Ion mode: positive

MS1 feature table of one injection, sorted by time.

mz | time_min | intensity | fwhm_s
112.965 | 13.73 | 8.1e0 | 5
109.521 | 13.73 | 7.1e0 | 6
312.272 | 13.73 | 6.1e0 | 4
337.266 | 13.74 | 1.3e1 | 4
108.024 | 13.74 | 7.1e0 | 6
182.185 | 13.74 | 6.1e0 | 4
399.302 | 13.74 | 5.1e0 | 3
137.963 | 13.76 | 1.4e1 | 9
102.129 | 13.76 | 1.1e1 | 3
187.985 | 13.76 | 6.1e0 | 5
141.958 | 13.77 | 3.7e1 | 6
125.974 | 13.77 | 1.2e1 | 6
155.973 | 13.77 | 7.6e0 | 3
538.533 | 13.77 | 5.1e0 | 4
141.986 | 13.77 | 4.0e1 | 7
101.075 | 13.77 | 2.1e1 | 3
167.987 | 13.77 | 6.6e0 | 4
115.968 | 13.78 | 3.3e1 | 9
165.990 | 13.79 | 2.4e1 | 12
142.995 | 13.79 | 2.1e1 | 6
540.443 | 13.80 | 8.0e0 | 4
113.519 | 13.80 | 6.1e0 | 4
452.400 | 13.81 | 9.1e0 | 4
102.137 | 13.81 | 6.1e0 | 4
186.986 | 13.82 | 3.1e1 | 4
313.913 | 13.83 | 1.8e1 | 8
245.881 | 13.83 | 1.4e1 | 5
149.027 | 13.83 | 5.1e0 | 6
145.962 | 13.83 | 2.4e1 | 7
101.008 | 13.83 | 8.1e0 | 7
154.966 | 13.84 | 1.5e1 | 5
614.468 | 13.84 | 9.2e0 | 3
114.020 | 13.85 | 1.2e1 | 5
100.964 | 13.85 | 7.1e0 | 4
110.963 | 13.85 | 5.1e0 | 3
101.510 | 13.86 | 1.5e1 | 13
124.959 | 13.86 | 7.1e0 | 7
201.003 | 13.87 | 8.1e0 | 6
554.571 | 13.87 | 7.1e0 | 6
102.097 | 13.88 | 9.1e0 | 4
178.998 | 13.90 | 8.1e0 | 7
243.890 | 13.91 | 3.9e1 | 23
141.984 | 13.91 | 3.7e1 | 5
145.957 | 13.91 | 2.7e1 | 10
338.347 | 13.92 | 9.1e0 | 5
241.889 | 13.93 | 2.6e1 | 5
663.462 | 13.93 | 1.2e1 | 3
790.578 | 13.93 | 1.2e1 | 7
153.972 | 13.93 | 6.1e0 | 5
284.909 | 13.94 | 1.9e1 | 3
140.950 | 13.94 | 9.4e0 | 7
112.976 | 13.94 | 5.1e0 | 3
526.434 | 13.95 | 1.3e1 | 4
178.992 | 13.95 | 1.1e1 | 5
167.990 | 13.95 | 8.1e0 | 3
101.071 | 13.96 | 2.1e1 | 4
159.972 | 13.96 | 7.6e0 | 5
464.439 | 13.96 | 7.1e0 | 5
156.995 | 13.97 | 1.1e1 | 4
707.491 | 13.98 | 8.1e0 | 4
223.991 | 13.99 | 3.3e1 | 4
241.894 | 13.99 | 2.6e1 | 4
571.471 | 13.99 | 7.1e0 | 4
149.023 | 13.99 | 6.1e0 | 8
443.327 | 13.99 | 5.1e0 | 4
115.967 | 13.99 | 3.0e1 | 4
102.092 | 13.99 | 6.1e0 | 5
117.963 | 14.00 | 1.3e1 | 8
102.128 | 14.01 | 7.1e0 | 9
103.961 | 14.02 | 6.1e0 | 6
115.969 | 14.03 | 2.3e1 | 6
113.968 | 14.03 | 1.9e1 | 6
137.965 | 14.03 | 1.0e1 | 4
186.984 | 14.04 | 3.8e1 | 12
284.917 | 14.04 | 2.5e1 | 9
144.985 | 14.04 | 1.5e1 | 4
101.510 | 14.04 | 8.1e0 | 5
290.612 | 14.04 | 8.1e0 | 5
179.008 | 14.04 | 7.1e0 | 7
313.909 | 14.05 | 1.3e1 | 6
185.997 | 14.05 | 9.1e0 | 5
100.014 | 14.05 | 2.0e1 | 14
224.990 | 14.05 | 8.1e0 | 5
548.534 | 14.06 | 7.1e0 | 3
145.962 | 14.08 | 2.6e1 | 8
125.975 | 14.08 | 8.8e0 | 3
302.911 | 14.08 | 6.1e0 | 4
141.963 | 14.09 | 4.3e1 | 7
526.438 | 14.09 | 1.5e1 | 7
110.520 | 14.09 | 5.1e0 | 4
138.979 | 14.10 | 1.5e1 | 17
271.098 | 14.10 | 1.4e1 | 6
241.895 | 14.10 | 2.0e1 | 5
702.516 | 14.10 | 1.7e1 | 6
101.968 | 14.10 | 1.0e1 | 10
100.964 | 14.10 | 6.1e0 | 3
505.265 | 14.11 | 2.5e1 | 6
165.996 | 14.11 | 1.9e1 | 7
156.990 | 14.11 | 1.4e1 | 6
715.197 | 14.11 | 1.0e1 | 6
483.261 | 14.11 | 1.0e1 | 5
188.983 | 14.11 | 7.1e0 | 5
594.594 | 14.11 | 6.1e0 | 5
539.205 | 14.13 | 3.5e1 | 4
137.970 | 14.13 | 1.4e1 | 7
102.089 | 14.13 | 1.0e1 | 4
636.637 | 14.13 | 8.1e0 | 3
438.391 | 14.13 | 8.1e0 | 8
114.018 | 14.15 | 9.1e0 | 5
438.391 | 14.15 | 8.1e0 | 8
241.888 | 14.16 | 3.1e1 | 10
270.108 | 14.16 | 2.5e1 | 4
578.195 | 14.16 | 1.0e1 | 4
101.012 | 14.16 | 1.0e1 | 2
335.171 | 14.16 | 8.1e0 | 5
179.998 | 14.16 | 7.1e0 | 3
100.015 | 14.16 | 1.8e1 | 3
125.968 | 14.16 | 9.1e0 | 13
604.586 | 14.16 | 7.1e0 | 4
130.975 | 14.16 | 5.1e0 | 4
223.993 | 14.17 | 3.8e1 | 21
145.958 | 14.17 | 2.7e1 | 10
541.188 | 14.17 | 2.3e1 | 4
454.450 | 14.17 | 8.1e0 | 3
285.919 | 14.17 | 6.1e0 | 6
102.132 | 14.19 | 1.2e1 | 6
664.658 | 14.19 | 5.1e0 | 4
153.964 | 14.19 | 4.6e0 | 3
178.999 | 14.20 | 1.1e1 | 5
715.185 | 14.20 | 7.1e0 | 5
117.966 | 14.21 | 1.4e1 | 4
113.966 | 14.22 | 1.9e1 | 7
639.196 | 14.22 | 5.1e0 | 5
588.554 | 14.22 | 5.1e0 | 7
142.995 | 14.23 | 2.2e1 | 10
524.519 | 14.23 | 6.3e0 | 5
286.916 | 14.25 | 1.5e1 | 4
454.440 | 14.25 | 5.6e0 | 4
270.098 | 14.26 | 2.9e1 | 7
505.262 | 14.26 | 2.0e1 | 3
101.510 | 14.26 | 1.5e1 | 12
256.918 | 14.27 | 1.4e1 | 4
149.030 | 14.27 | 5.1e0 | 6
109.522 | 14.27 | 7.9e0 | 5
540.566 | 14.27 | 7.1e0 | 4
565.565 | 14.27 | 5.1e0 | 4
311.260 | 14.28 | 2.8e1 | 9
241.884 | 14.28 | 2.6e1 | 5
110.021 | 14.29 | 2.7e1 | 35
467.283 | 14.29 | 1.9e1 | 5
149.022 | 14.30 | 6.1e0 | 5
746.548 | 14.30 | 5.1e0 | 7
101.012 | 14.31 | 1.3e1 | 11
270.106 | 14.32 | 2.5e1 | 3
115.970 | 14.32 | 2.5e1 | 12
113.967 | 14.32 | 2.1e1 | 7
399.300 | 14.32 | 1.0e1 | 3
421.356 | 14.32 | 8.1e0 | 3
103.963 | 14.32 | 7.1e0 | 4
449.267 | 14.32 | 7.1e0 | 9
141.963 | 14.32 | 3.5e1 | 5
488.407 | 14.32 | 1.0e1 | 7
634.631 | 14.32 | 8.1e0 | 4
522.501 | 14.32 | 6.1e0 | 5
790.563 | 14.33 | 7.1e0 | 4
524.545 | 14.34 | 6.1e0 | 4
140.469 | 14.34 | 5.1e0 | 3
102.130 | 14.35 | 1.0e1 | 4
295.903 | 14.35 | 8.1e0 | 4
101.073 | 14.36 | 2.5e1 | 29
312.259 | 14.36 | 8.1e0 | 5
243.886 | 14.37 | 4.4e1 | 6
518.482 | 14.37 | 1.0e1 | 5
448.256 | 14.38 | 2.5e1 | 3
165.995 | 14.38 | 1.9e1 | 3
483.281 | 14.38 | 9.1e0 | 4
188.980 | 14.38 | 7.1e0 | 5
443.334 | 14.39 | 1.2e1 | 8
185.991 | 14.39 | 1.0e1 | 8
271.099 | 14.39 | 7.1e0 | 5
141.001 | 14.40 | 4.3e1 | 7
186.990 | 14.40 | 3.4e1 | 5
241.889 | 14.40 | 2.8e1 | 5
539.186 | 14.40 | 2.8e1 | 6
616.584 | 14.40 | 6.1e0 | 5
115.969 | 14.41 | 2.7e1 | 7
505.255 | 14.41 | 1.9e1 | 7
453.788 | 14.41 | 1.0e1 | 4
578.197 | 14.42 | 8.1e0 | 7
158.963 | 14.42 | 7.1e0 | 5
146.990 | 14.42 | 7.1e0 | 3
188.976 | 14.42 | 5.1e0 | 6
144.991 | 14.43 | 1.9e1 | 6
138.978 | 14.43 | 1.5e1 | 11
141.958 | 14.43 | 2.9e1 | 3
541.193 | 14.43 | 2.5e1 | 4
568.589 | 14.43 | 1.2e1 | 4
188.982 | 14.43 | 6.1e0 | 5
302.911 | 14.43 | 6.1e0 | 4
256.921 | 14.44 | 1.1e1 | 3
186.988 | 14.46 | 3.3e1 | 5
224.994 | 14.47 | 9.1e0 | 5
506.238 | 14.48 | 5.1e0 | 5
183.967 | 14.49 | 8.1e0 | 4
536.529 | 14.49 | 8.1e0 | 4
927.227 | 14.49 | 6.1e0 | 4
115.965 | 14.49 | 2.4e1 | 4
113.969 | 14.49 | 1.6e1 | 7
715.197 | 14.49 | 1.4e1 | 2
622.656 | 14.49 | 8.1e0 | 5
167.987 | 14.50 | 5.1e0 | 4
480.458 | 14.51 | 1.6e1 | 3
165.991 | 14.51 | 1.3e1 | 4
512.516 | 14.51 | 8.1e0 | 5
539.533 | 14.51 | 6.1e0 | 4
621.627 | 14.51 | 6.1e0 | 4
284.919 | 14.52 | 3.2e1 | 4
270.098 | 14.52 | 1.8e1 | 5
101.508 | 14.52 | 1.2e1 | 5
250.866 | 14.52 | 8.1e0 | 4
551.528 | 14.52 | 7.1e0 | 5
245.886 | 14.53 | 3.1e1 | 10
182.193 | 14.53 | 8.1e0 | 6
539.199 | 14.54 | 2.8e1 | 4
542.205 | 14.54 | 8.1e0 | 4
140.959 | 14.54 | 1.4e1 | 8
580.588 | 14.54 | 1.1e1 | 5
928.247 | 14.54 | 7.1e0 | 3
117.961 | 14.55 | 1.1e1 | 8
114.019 | 14.55 | 8.1e0 | 6
153.956 | 14.55 | 8.1e0 | 4
149.966 | 14.55 | 6.1e0 | 3
639.158 | 14.56 | 1.4e1 | 5
649.624 | 14.56 | 8.1e0 | 5
291.619 | 14.56 | 6.1e0 | 4
533.486 | 14.56 | 6.1e0 | 5
284.916 | 14.57 | 3.0e1 | 5
256.924 | 14.57 | 1.2e1 | 4
566.588 | 14.57 | 1.0e1 | 5
582.594 | 14.57 | 7.1e0 | 3
113.513 | 14.57 | 7.1e0 | 4
114.014 | 14.57 | 6.1e0 | 4
113.520 | 14.58 | 5.1e0 | 4
313.902 | 14.59 | 9.7e0 | 4
506.250 | 14.59 | 8.9e0 | 5
546.476 | 14.59 | 7.1e0 | 4
102.130 | 14.60 | 1.2e1 | 12
512.525 | 14.60 | 7.2e0 | 4
188.978 | 14.60 | 4.5e0 | 5
100.014 | 14.60 | 2.0e1 | 6
506.472 | 14.60 | 1.3e1 | 7
540.185 | 14.60 | 1.1e1 | 6
490.431 | 14.60 | 1.0e1 | 6
154.966 | 14.60 | 9.1e0 | 4
101.011 | 14.60 | 9.1e0 | 6
592.576 | 14.60 | 7.3e0 | 4
505.262 | 14.61 | 1.9e1 | 7
147.951 | 14.61 | 8.1e0 | 8
128.954 | 14.61 | 5.1e0 | 6
270.103 | 14.62 | 2.4e1 | 5
102.510 | 14.62 | 4.1e0 | 3
138.982 | 14.63 | 1.5e1 | 8
158.966 | 14.63 | 9.1e0 | 7
618.620 | 14.63 | 8.1e0 | 4
145.960 | 14.64 | 3.2e1 | 28
256.268 | 14.64 | 3.1e1 | 6
552.556 | 14.64 | 1.3e1 | 4
154.998 | 14.64 | 9.7e0 | 4
554.462 | 14.64 | 9.1e0 | 5
115.968 | 14.65 | 2.4e1 | 9
311.259 | 14.65 | 2.3e1 | 8
142.997 | 14.65 | 2.3e1 | 2
578.572 | 14.65 | 1.8e1 | 8
483.267 | 14.65 | 1.5e1 | 5
622.627 | 14.65 | 1.1e1 | 5
577.551 | 14.65 | 5.1e0 | 5
520.488 | 14.65 | 1.4e1 | 4
101.512 | 14.65 | 1.3e1 | 4
388.147 | 14.65 | 9.1e0 | 4
101.973 | 14.65 | 8.4e0 | 8
146.985 | 14.65 | 6.1e0 | 4
641.119 | 14.65 | 6.1e0 | 4
674.636 | 14.65 | 6.1e0 | 5
563.516 | 14.65 | 6.1e0 | 4
532.485 | 14.66 | 1.5e1 | 4
536.524 | 14.66 | 1.4e1 | 4
478.450 | 14.66 | 1.0e1 | 4
146.977 | 14.66 | 8.1e0 | 3
293.899 | 14.66 | 7.7e0 | 4
647.625 | 14.66 | 7.1e0 | 5
533.498 | 14.66 | 5.2e0 | 5
659.291 | 14.67 | 1.8e1 | 4
620.614 | 14.67 | 1.2e1 | 4
548.519 | 14.67 | 9.1e0 | 3
223.994 | 14.68 | 4.2e1 | 15
183.964 | 14.68 | 1.2e1 | 7
470.476 | 14.68 | 1.1e1 | 4
137.970 | 14.68 | 1.1e1 | 3
607.586 | 14.68 | 6.1e0 | 5
578.182 | 14.68 | 5.1e0 | 4
525.524 | 14.69 | 1.0e1 | 3
655.334 | 14.69 | 1.0e1 | 3
569.560 | 14.69 | 9.1e0 | 3
161.976 | 14.69 | 6.1e0 | 6
494.479 | 14.70 | 1.9e1 | 5
590.578 | 14.70 | 1.5e1 | 5
546.493 | 14.70 | 1.2e1 | 3
156.987 | 14.70 | 1.1e1 | 3
258.919 | 14.70 | 8.1e0 | 7
545.467 | 14.70 | 5.1e0 | 3
481.451 | 14.71 | 6.2e0 | 6
291.620 | 14.71 | 6.1e0 | 3
522.503 | 14.71 | 1.8e1 | 5
566.556 | 14.71 | 1.4e1 | 5
628.584 | 14.71 | 9.4e0 | 4
466.420 | 14.71 | 8.1e0 | 6
485.293 | 14.71 | 8.1e0 | 4
639.156 | 14.71 | 6.1e0 | 4
539.196 | 14.72 | 1.9e1 | 6
313.914 | 14.72 | 1.6e1 | 6
504.458 | 14.72 | 1.6e1 | 4
178.995 | 14.72 | 1.2e1 | 6
565.549 | 14.72 | 9.1e0 | 3
638.669 | 14.73 | 1.0e1 | 5
295.908 | 14.73 | 9.1e0 | 5
140.958 | 14.73 | 7.6e0 | 4
182.188 | 14.73 | 6.1e0 | 4
648.660 | 14.74 | 9.4e0 | 3
443.348 | 14.74 | 9.1e0 | 4
662.653 | 14.75 | 1.2e1 | 4
660.638 | 14.75 | 1.0e1 | 5
646.632 | 14.76 | 1.1e1 | 5
117.960 | 14.76 | 6.1e0 | 3
637.311 | 14.76 | 3.6e1 | 8
102.130 | 14.76 | 1.5e1 | 4
539.525 | 14.76 | 1.1e1 | 7
563.531 | 14.76 | 8.1e0 | 5
113.020 | 14.77 | 3.4e1 | 6
167.983 | 14.77 | 5.1e0 | 3
542.223 | 14.77 | 5.1e0 | 4
186.982 | 14.78 | 3.9e1 | 6
286.915 | 14.78 | 1.9e1 | 6
186.987 | 14.79 | 3.2e1 | 6
244.894 | 14.79 | 1.2e1 | 4
137.966 | 14.79 | 1.0e1 | 3
125.975 | 14.79 | 1.0e1 | 9
495.476 | 14.80 | 1.4e1 | 6
569.586 | 14.80 | 9.1e0 | 4
101.074 | 14.81 | 3.8e1 | 10
142.993 | 14.82 | 2.2e1 | 8
490.441 | 14.82 | 1.0e1 | 6
509.483 | 14.82 | 8.1e0 | 3
736.659 | 14.82 | 5.1e0 | 3
141.959 | 14.82 | 3.3e1 | 4
313.911 | 14.82 | 2.3e1 | 5
674.668 | 14.82 | 8.1e0 | 6
144.989 | 14.83 | 2.8e1 | 3
149.028 | 14.83 | 9.3e0 | 3
632.629 | 14.84 | 2.3e1 | 6
117.963 | 14.84 | 1.7e1 | 7
673.640 | 14.84 | 4.7e0 | 4
618.582 | 14.85 | 1.9e1 | 6
560.527 | 14.85 | 1.6e1 | 3
518.475 | 14.85 | 1.6e1 | 6
224.992 | 14.85 | 1.2e1 | 6
928.244 | 14.85 | 7.1e0 | 6
142.959 | 14.85 | 4.3e0 | 3
639.163 | 14.86 | 8.1e0 | 4
571.478 | 14.86 | 5.5e0 | 6
646.629 | 14.87 | 1.6e1 | 3
535.509 | 14.87 | 1.1e1 | 4
533.466 | 14.87 | 8.1e0 | 4
241.892 | 14.87 | 3.5e1 | 6
156.992 | 14.87 | 1.7e1 | 10
552.542 | 14.88 | 2.0e1 | 5
648.638 | 14.88 | 1.3e1 | 4
516.459 | 14.88 | 8.1e0 | 4
100.957 | 14.88 | 5.5e0 | 7
506.478 | 14.90 | 1.7e1 | 5
666.712 | 14.90 | 1.0e1 | 6
633.604 | 14.90 | 8.1e0 | 4
284.914 | 14.91 | 4.0e1 | 12
507.284 | 14.91 | 1.6e1 | 5
600.537 | 14.91 | 1.2e1 | 3
490.454 | 14.91 | 1.2e1 | 3
153.965 | 14.91 | 8.1e0 | 4
490.822 | 14.91 | 5.1e0 | 5
538.533 | 14.92 | 2.9e1 | 4
541.211 | 14.92 | 1.2e1 | 5
572.499 | 14.92 | 1.1e1 | 4
138.982 | 14.92 | 2.3e1 | 5
524.516 | 14.92 | 2.1e1 | 3
590.562 | 14.92 | 1.8e1 | 4
511.517 | 14.92 | 1.4e1 | 4
454.442 | 14.92 | 1.1e1 | 7
561.504 | 14.92 | 8.1e0 | 4
110.019 | 14.93 | 3.0e1 | 12
548.526 | 14.93 | 2.5e1 | 3
525.534 | 14.93 | 1.4e1 | 4
183.962 | 14.93 | 1.3e1 | 3
